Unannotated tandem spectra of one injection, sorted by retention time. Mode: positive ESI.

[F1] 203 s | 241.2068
> 123.117 = 430
> 129.054 = 291
> 183.175 = 291
> 201.116 = 337
> 205.160 = 279
> 209.151 = 349
> 213.156 = 302
> 218.095 = 337
> 222.151 = 279
> 239.087 = 1000

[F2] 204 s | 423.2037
> 194.121 = 85
> 222.074 = 82
> 223.093 = 1000
> 224.101 = 122
> 331.184 = 76
> 342.662 = 85
> 364.830 = 91
> 421.223 = 100
> 421.260 = 79
> 423.205 = 195

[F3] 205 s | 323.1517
> 109.101 = 396
> 116.065 = 491
> 123.037 = 415
> 162.084 = 453
> 180.082 = 415
> 207.099 = 528
> 208.101 = 434
> 252.134 = 396
> 285.279 = 1000
> 321.168 = 717

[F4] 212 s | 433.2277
> 107.052 = 240
> 131.049 = 221
> 173.098 = 117
> 187.111 = 145
> 234.077 = 120
> 307.170 = 1000
> 308.174 = 161
> 349.176 = 306
> 361.181 = 375
> 433.225 = 136

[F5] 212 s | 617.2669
> 133.080 = 58
> 235.881 = 68
> 301.180 = 60
> 349.196 = 81
> 370.123 = 58
> 465.273 = 68
> 530.251 = 60
> 577.379 = 58
> 614.252 = 108
> 617.259 = 1000

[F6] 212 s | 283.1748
> 105.034 = 126
> 107.049 = 1000
> 108.048 = 123
> 133.064 = 123
> 134.068 = 76
> 147.084 = 91
> 175.110 = 76
> 189.128 = 237
> 229.218 = 79
> 253.167 = 96

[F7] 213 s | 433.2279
> 107.049 = 170
> 131.051 = 135
> 187.112 = 150
> 203.071 = 89
> 307.168 = 1000
> 308.174 = 223
> 349.181 = 167
> 361.181 = 177
> 379.189 = 91
> 433.225 = 110

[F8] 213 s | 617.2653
> 107.046 = 121
> 191.092 = 63
> 285.192 = 69
> 309.084 = 69
> 317.124 = 69
> 320.075 = 66
> 459.195 = 76
> 473.794 = 88
> 581.342 = 79
> 617.260 = 1000

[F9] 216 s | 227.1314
> 109.100 = 237
> 135.118 = 660
> 137.094 = 346
> 163.112 = 680
> 163.962 = 263
> 167.139 = 256
> 181.123 = 430
> 181.953 = 231
> 191.146 = 288
> 209.116 = 1000

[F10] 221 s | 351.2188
> 123.114 = 286
> 142.996 = 299
> 152.039 = 299
> 159.010 = 325
> 223.127 = 312
> 243.003 = 299
> 268.159 = 364
> 283.160 = 312
> 340.204 = 299
> 349.195 = 1000

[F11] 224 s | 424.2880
> 107.050 = 308
> 110.073 = 1000
> 157.126 = 295
> 223.065 = 295
> 265.137 = 410
> 293.188 = 282
> 297.149 = 487
> 403.129 = 359
> 406.181 = 321
> 421.249 = 461

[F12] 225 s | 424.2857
> 110.069 = 122
> 121.102 = 86
> 169.083 = 126
> 282.228 = 86
> 324.056 = 86
> 355.855 = 99
> 391.176 = 89
> 422.174 = 109
> 422.256 = 162
> 424.280 = 1000

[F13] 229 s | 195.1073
> 105.034 = 1000
> 106.039 = 115
> 123.045 = 239
> 135.120 = 63
> 136.120 = 52
> 151.094 = 55
> 153.001 = 52
> 164.064 = 55
> 178.999 = 100
> 195.109 = 94

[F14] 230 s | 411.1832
> 105.042 = 63
> 143.123 = 73
> 156.081 = 65
> 217.083 = 1000
> 218.086 = 294
> 223.077 = 63
> 374.230 = 103
> 375.243 = 75
> 409.212 = 83
> 409.261 = 80

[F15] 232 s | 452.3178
> 109.107 = 454
> 110.071 = 1000
> 120.084 = 418
> 122.066 = 436
> 139.051 = 454
> 185.134 = 454
> 229.158 = 418
> 247.140 = 655
> 403.197 = 473
> 450.262 = 436

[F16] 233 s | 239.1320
> 99.042 = 46
> 105.034 = 434
> 129.090 = 54
> 132.064 = 58
> 135.120 = 54
> 163.075 = 1000
> 164.077 = 157
> 175.155 = 50
> 185.085 = 56
> 211.103 = 52

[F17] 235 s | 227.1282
> 99.045 = 102
> 121.099 = 108
> 127.117 = 71
> 139.110 = 76
> 149.059 = 96
> 155.106 = 68
> 163.945 = 96
> 176.111 = 79
> 225.110 = 122
> 227.126 = 1000

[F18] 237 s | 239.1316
> 105.034 = 714
> 106.036 = 71
> 107.086 = 29
> 117.089 = 21
> 163.076 = 1000
> 164.080 = 202
> 165.079 = 26
> 180.062 = 22
> 221.124 = 35
> 237.110 = 50

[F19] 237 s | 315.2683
> 105.030 = 141
> 129.090 = 72
> 149.058 = 183
> 188.992 = 105
> 212.201 = 1000
> 213.202 = 212
> 225.041 = 75
> 233.239 = 72
> 300.214 = 72
> 315.264 = 72

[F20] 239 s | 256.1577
> 105.033 = 287
> 112.085 = 59
> 149.129 = 55
> 163.075 = 1000
> 164.079 = 206
> 195.114 = 62
> 217.095 = 53
> 220.215 = 79
> 234.102 = 59
> 237.223 = 89

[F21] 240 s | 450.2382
> 111.041 = 46
> 127.076 = 43
> 155.068 = 92
> 227.127 = 72
> 389.180 = 43
> 413.216 = 70
> 415.229 = 51
> 433.207 = 1000
> 434.212 = 291
> 435.211 = 85

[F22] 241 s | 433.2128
> 99.046 = 66
> 111.043 = 72
> 113.058 = 54
> 155.072 = 112
> 173.083 = 33
> 227.131 = 48
> 245.140 = 31
> 345.151 = 40
> 389.179 = 100
> 433.207 = 1000

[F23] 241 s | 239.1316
> 105.034 = 390
> 106.035 = 66
> 117.038 = 28
> 117.092 = 39
> 121.099 = 26
> 163.049 = 26
> 163.076 = 1000
> 164.079 = 109
> 165.082 = 30
> 207.138 = 27

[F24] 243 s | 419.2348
> 213.111 = 387
> 225.080 = 106
> 227.128 = 427
> 228.136 = 120
> 231.120 = 201
> 245.138 = 292
> 261.104 = 212
> 383.203 = 226
> 401.217 = 1000
> 403.215 = 120

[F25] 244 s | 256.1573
> 105.032 = 126
> 117.091 = 100
> 123.040 = 29
> 153.129 = 24
> 159.139 = 27
> 163.076 = 1000
> 164.079 = 102
> 165.080 = 24
> 219.206 = 24
> 239.127 = 65

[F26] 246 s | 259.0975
> 103.075 = 451
> 165.094 = 431
> 167.145 = 784
> 185.090 = 451
> 191.059 = 431
> 199.148 = 431
> 212.197 = 627
> 217.160 = 451
> 257.160 = 510
> 257.242 = 1000

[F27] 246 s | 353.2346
> 152.077 = 61
> 262.221 = 61
> 269.107 = 69
> 273.206 = 61
> 283.187 = 64
> 291.192 = 58
> 306.193 = 66
> 323.237 = 61
> 351.220 = 182
> 353.230 = 1000

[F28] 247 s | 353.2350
> 93.070 = 219
> 153.092 = 238
> 156.073 = 219
> 189.112 = 324
> 191.064 = 219
> 249.075 = 209
> 280.217 = 238
> 287.193 = 209
> 326.947 = 229
> 351.209 = 1000

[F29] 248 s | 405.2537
> 171.104 = 197
> 189.111 = 120
> 217.143 = 127
> 227.128 = 247
> 245.139 = 371
> 246.144 = 137
> 369.228 = 164
> 387.239 = 1000
> 388.238 = 274
> 403.245 = 177

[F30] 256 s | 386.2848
> 119.059 = 392
> 120.055 = 330
> 136.086 = 670
> 182.091 = 1000
> 204.144 = 258
> 250.153 = 320
> 316.209 = 268
> 340.266 = 515
> 357.132 = 289
> 369.192 = 309

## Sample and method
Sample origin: Homo sapiens
MS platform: maXis
Sample: material: skin swab
Dataset: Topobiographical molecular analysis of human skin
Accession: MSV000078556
